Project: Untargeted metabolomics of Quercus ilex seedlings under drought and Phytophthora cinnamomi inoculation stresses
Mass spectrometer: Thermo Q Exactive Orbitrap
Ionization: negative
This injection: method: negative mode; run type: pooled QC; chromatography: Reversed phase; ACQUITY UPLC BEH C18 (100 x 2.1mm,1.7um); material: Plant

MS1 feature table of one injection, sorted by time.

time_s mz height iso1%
34 314.8953 5.4e5 -
34 126.9491 5.2e5 -
35 291.0527 4.4e6 -
35 252.9633 3.5e6 -
35 232.9391 3.4e6 -
35 351.0735 1.5e6 -
35 419.0604 1.2e6 -
35 487.1300 6.2e5 -
35 252.9728 2.8e6 -
35 133.0099 2.8e6 -
35 347.0228 1.5e6 -
35 134.0471 1.5e6 -
35 319.9467 1.4e6 -
35 389.9529 1.2e6 -
35 247.0218 1.1e6 -
35 377.9522 8.6e5 -
35 271.0223 8.0e5 -
35 350.9495 6.8e5 -
35 112.4183 5.9e5 -
35 323.0979 5.7e5 -
35 144.9597 4.5e5 -
35 347.9784 4.4e5 -
36 281.0875 4.4e6 12
36 175.0610 2.9e6 10
36 201.0014 1.4e6 -
36 231.9308 1.4e6 -
36 283.9023 6.4e5 -
36 187.9412 5.4e5 -
36 315.0526 4.4e5 -
37 605.1929 1.9e6 23
37 631.0574 6.0e5 -
37 311.0981 5.8e5 -
38 343.1240 4.1e6 14
38 210.9623 3.7e6 -
38 143.0347 2.9e6 -
38 297.1187 2.2e6 17
38 395.0961 1.4e6 -
39 304.0784 1.7e6 -
39 181.0175 9.2e5 -
39 112.4202 6.0e5 -
39 112.9819 3.5e6 -
39 313.1137 2.4e6 13
39 164.0644 9.1e5 -
39 248.9601 6.7e5 -
39 212.9106 6.3e5 -
39 113.5548 6.2e5 -
40 112.9822 2.5e6 -
40 261.0376 1.3e6 -
40 259.0221 1.3e6 -
40 113.5567 9.5e5 -
40 112.4185 9.4e5 -
40 389.0359 7.8e5 -
40 167.0208 7.0e5 -
40 187.0011 4.8e5 -
40 267.1083 4.7e5 -
41 208.9831 5.5e5 -
41 353.0146 5.3e5 -
41 239.0593 5.2e5 -
42 162.9027 5.6e5 -
42 96.9725 4.5e5 -
42 673.0887 4.4e5 -
43 184.9546 7.8e5 -
43 197.0454 5.0e5 -
43 171.0409 4.5e5 -
43 204.0229 4.4e5 -
43 172.0614 2.9e6 10
43 133.0504 2.3e6 -
43 361.0580 5.9e5 -
44 144.9232 1.3e6 -
44 191.0124 1.2e6 -
44 408.9552 6.0e5 -
44 217.0160 6.0e5 -
45 289.9365 4.3e6 -
45 310.9782 2.7e6 -
45 341.9076 1.5e6 -
45 290.9455 1.0e6 -
45 259.0069 9.8e5 -
45 405.0283 8.3e5 -
45 435.9577 6.2e5 -
46 100.9335 2.7e6 -
46 213.0013 6.7e5 -
46 294.9930 6.1e5 -
47 78.9590 4.7e6 -
47 349.0536 1.3e6 -
47 204.0875 7.3e5 -
47 343.0666 2.5e6 -
47 275.0383 1.8e6 -
47 168.0665 1.4e6 -
47 290.0879 1.0e6 19
47 441.0446 5.4e5 -
48 133.0505 2.9e6 6
48 196.0225 2.2e6 -
48 247.9939 1.6e6 -
48 272.9576 6.3e5 -
49 226.0120 4.6e6 6
49 160.0613 1.8e6 -
49 227.9604 9.3e5 -
50 128.9328 3.6e6 -
50 84.9431 8.4e5 -
50 130.9298 5.6e5 -
50 268.0437 4.8e5 -
51 82.9460 1.2e6 -
51 139.0035 6.5e5 -
51 315.0356 5.1e5 -
51 236.9779 2.1e6 -
51 243.0620 1.9e6 9
51 173.0817 1.5e6 -
51 289.0675 1.4e6 11
51 341.0386 1.0e6 -
51 457.0512 7.1e5 39
51 361.0774 6.9e5 -
51 327.1293 5.8e5 -
51 337.0925 5.8e5 -
51 119.0234 5.6e5 -
52 112.9813 2.4e6 -
52 616.0518 1.7e6 55
52 283.1032 1.0e6 -
52 267.9075 4.7e5 -
53 187.0247 4.0e6 7
53 112.4187 5.1e5 -
53 113.5566 5.1e5 -
54 180.0665 2.4e6 -
54 130.0507 1.4e6 -
54 185.0063 1.3e6 -
54 248.0538 6.9e5 -
54 381.0671 5.9e5 -
54 300.0252 4.9e5 -
55 319.0664 6.7e5 -
55 592.0283 5.5e5 51
55 214.9961 2.0e6 7
55 175.0246 1.4e6 -
55 581.0370 1.2e6 48
55 73.0294 9.8e5 -
55 543.0402 8.1e5 46
55 257.0277 7.7e5 -
55 531.0408 4.5e5 50
56 633.0729 1.3e6 33
56 216.9443 8.2e5 -
56 261.9415 7.8e5 -
56 317.0875 6.4e5 -
57 331.0668 4.7e6 14
57 142.0507 1.4e6 -
57 327.0356 1.1e6 14
58 429.0443 9.3e5 16
58 167.0348 7.8e5 -
58 237.0073 7.4e5 -
58 352.0095 4.4e5 -
59 563.1614 1.1e6 21
59 112.9816 2.2e6 -
59 609.1248 7.9e5 -
59 737.2351 4.9e5 -
60 123.0086 1.8e6 9
60 185.0090 1.2e6 -
60 694.0622 1.2e6 62
60 361.0774 7.1e5 -
61 171.0186 6.8e5 -
61 169.0064 6.4e5 -
61 313.9364 6.2e5 -
61 229.0350 5.2e5 -
61 337.0200 5.0e5 -
62 561.0217 1.6e6 43
62 549.0229 1.0e6 58
62 147.0661 8.5e5 -
62 599.0192 7.9e5 49
62 610.0102 7.1e5 54
62 622.4922 6.2e5 49
62 170.9933 5.7e5 -
63 645.1879 2.0e6 25
64 139.0035 5.7e5 -
64 296.1065 5.0e5 -
64 407.0436 6.0e5 38
64 815.0942 5.3e5 37
65 329.0875 1.9e6 16
65 427.0645 4.5e5 -
66 735.0534 4.5e6 75
66 266.9910 4.0e6 10
66 125.0242 4.0e6 -
66 697.0560 1.7e6 78
66 664.0697 1.4e6 58
66 746.0443 8.3e5 89
66 359.0617 7.1e5 -
66 76.2322 6.1e5 -
66 237.0014 6.1e5 -
66 76.2308 4.8e5 -
67 200.0563 4.4e6 -
67 166.9984 2.0e6 12
67 339.0353 1.5e6 16
67 685.0569 9.3e5 74
67 735.5230 7.3e5 57
67 298.0329 7.0e5 -
67 288.9729 6.1e5 -
67 370.0775 5.7e5 -
68 133.0141 2.0e6 -
68 637.0573 7.7e5 80
68 148.9645 5.3e5 -
68 364.1246 5.1e5 -
68 295.1031 4.1e6 -
68 78.9589 4.0e6 -
68 745.1805 1.1e6 31
68 773.0916 8.1e5 91
68 393.0803 6.8e5 -
69 282.0841 8.8e5 -
69 231.0272 8.5e5 -
69 103.0399 5.4e5 -
70 391.0304 3.8e6 40
70 165.0555 8.3e5 -
70 881.0448 7.0e5 -
70 535.0617 5.8e5 51
70 346.0775 4.4e5 -
71 523.0432 5.4e5 66
71 113.5557 5.0e5 -
71 685.1824 4.7e5 29
73 182.0458 2.0e6 11
73 78.9589 4.6e6 -
73 147.0661 2.1e6 7
73 609.1245 8.8e5 42
73 113.5564 5.8e5 -
73 112.4190 5.4e5 -
73 405.0937 5.1e5 -
74 751.1510 5.3e5 -
75 442.9920 8.1e5 24
75 411.0540 5.6e5 -
75 171.0661 4.9e5 -
75 197.0453 4.8e5 -
76 186.0770 2.3e6 7
76 100.9335 2.1e6 -
76 457.0597 1.5e6 18
76 341.0509 1.3e6 15
76 881.1924 9.7e5 45
76 463.0258 8.7e5 21
76 377.0723 8.6e5 20
76 365.0483 7.8e5 19
76 407.0435 5.6e5 34
77 145.0504 5.0e5 -
78 201.0404 3.7e6 10
78 315.0719 8.9e5 17
79 421.1349 2.0e6 17
79 473.1066 6.3e5 17
79 235.0457 6.3e5 -
80 933.0633 3.1e6 47
80 477.0189 2.2e6 42
80 515.0161 2.0e6 42
80 100.9335 1.9e6 -
80 526.0070 1.4e6 39
80 465.0199 1.1e6 56
80 1031.0402 5.2e5 42
81 633.0727 1.1e6 31
81 538.4890 1.0e6 48
81 221.0665 6.4e5 -
82 645.1878 1.1e6 27
83 221.9466 5.4e5 -
84 265.0927 2.9e6 12
84 117.9286 1.4e6 -
84 363.0692 5.1e5 -
85 142.9749 1.9e6 -
85 347.0979 1.6e6 15
85 297.1187 9.8e5 13
87 391.0304 4.4e6 37
88 536.0696 3.2e6 64
88 881.0448 1.3e6 41
89 112.9815 2.3e6 -
89 309.1188 8.4e5 -
90 78.9589 4.6e6 -
90 475.0333 5.5e5 45
90 647.2031 4.4e5 29
91 162.9823 5.0e5 -
92 865.1980 3.9e6 50
92 411.0235 1.5e6 13
92 963.1744 5.9e5 51
92 325.1068 1.1e6 -
92 602.5637 9.0e5 43
92 317.0510 4.9e5 -
93 147.0661 1.7e6 8
93 401.1085 1.7e6 18
93 451.1454 7.0e5 16
93 112.4185 5.7e5 -
94 78.9589 4.7e6 -
94 142.9749 1.9e6 -
96 421.1348 3.1e6 20
96 278.0279 5.2e5 -
96 532.0489 1.9e6 57
96 205.0351 1.5e6 -
97 167.0348 2.1e6 9
97 123.0450 1.2e6 7
98 576.0528 2.1e6 55
98 538.0553 9.3e5 72
98 587.0437 6.8e5 51
98 526.0566 5.9e5 41
99 576.5233 5.5e5 29
100 100.9335 2.1e6 -
100 164.0352 8.9e5 -
101 78.9589 4.7e6 -
101 373.0536 1.3e6 -
101 118.9040 9.4e5 -
101 466.9703 7.4e5 19
101 162.8936 4.7e5 -
102 457.0597 8.5e5 23
102 779.2458 7.4e5 37
102 113.5547 4.6e5 -
102 425.0252 4.4e5 -
103 602.0620 1.5e6 -
103 173.0817 9.1e5 -
103 112.4197 6.1e5 -
103 897.1874 5.3e5 49
104 381.1299 7.3e5 21
104 563.1611 6.5e5 -
105 117.0555 2.1e6 -
105 117.9285 1.4e6 -
105 147.0661 1.2e6 9
107 142.9749 1.9e6 -
109 295.1030 2.0e6 13
109 113.5558 5.1e5 -
110 117.0555 4.6e6 6
110 100.9335 2.2e6 -
111 691.1064 2.2e6 30
111 117.9285 1.7e6 -
111 132.8677 5.2e5 -
111 228.0511 5.2e5 -
112 591.1140 5.5e5 52
114 96.9600 2.9e6 -
114 113.0241 9.3e5 -
117 194.9056 5.8e5 -
118 164.0716 5.6e5 -
119 96.9600 2.9e6 -
119 98.9737 7.3e5 -
120 142.9749 2.1e6 -
120 112.4180 4.5e5 -
122 473.1066 9.7e5 21
122 292.9232 6.6e5 -
122 342.0462 5.2e5 -
122 420.0625 1.1e6 16
122 343.0397 8.3e5 -
122 368.0617 5.3e5 -
124 341.0428 2.7e6 -
124 303.0507 2.7e6 15
124 449.9888 4.6e5 32
125 101.0242 8.5e5 -
125 423.0018 7.0e5 -
125 113.5565 6.0e5 -
125 112.4189 5.8e5 -
129 101.0242 8.4e5 -
130 117.9285 1.7e6 -
130 153.0192 4.8e6 -
130 96.9600 2.9e6 -
130 125.0242 2.1e6 -
131 112.4192 5.6e5 -
132 87.0086 6.9e5 -
133 153.0191 4.5e6 -
133 131.0348 1.1e6 -
134 176.9357 3.8e6 -
134 118.9265 4.6e5 -
136 198.9362 3.2e6 -
136 198.8946 4.6e5 -
138 101.0242 7.9e5 -
138 160.9353 4.6e5 -
142 78.9589 4.9e6 -
144 112.9816 2.0e6 -
144 96.9661 4.6e5 -
145 117.9285 1.8e6 -
145 101.0242 8.3e5 -
145 87.0087 7.1e5 -
148 247.8576 9.6e5 -
148 176.9357 4.0e6 -
148 204.9020 1.4e6 -
148 173.0817 1.2e6 -
149 314.9050 1.5e6 -
149 145.9306 1.3e6 -
149 291.8743 1.1e6 -
149 212.9106 8.7e5 -
149 75.0086 7.5e5 -
149 112.4191 7.0e5 -
149 113.5564 6.9e5 -
150 198.9178 7.8e5 -
151 178.9776 4.4e5 -
152 114.9339 7.4e5 -
152 293.8633 7.2e5 -
153 142.9749 2.2e6 -
153 134.8945 1.3e6 -
153 309.8791 1.1e6 -
153 154.9281 1.0e6 -
153 239.9028 9.6e5 -
153 284.9156 8.1e5 -
153 98.9737 6.9e5 -
153 233.9304 5.0e5 -
153 225.8970 4.6e5 -
153 132.9462 4.4e5 -
153 336.8868 6.3e5 -
155 117.9285 1.7e6 -
156 285.9082 8.9e5 8
156 279.1082 6.5e5 13
158 96.9600 2.1e6 -
159 142.9749 1.8e6 -
159 190.9283 5.5e5 -
161 232.9441 1.1e6 -
161 98.9737 6.0e5 -
162 145.9306 1.3e6 -
162 536.0695 4.2e6 56
162 315.0719 1.5e6 16
162 112.4190 5.9e5 -
162 113.5561 5.4e5 -
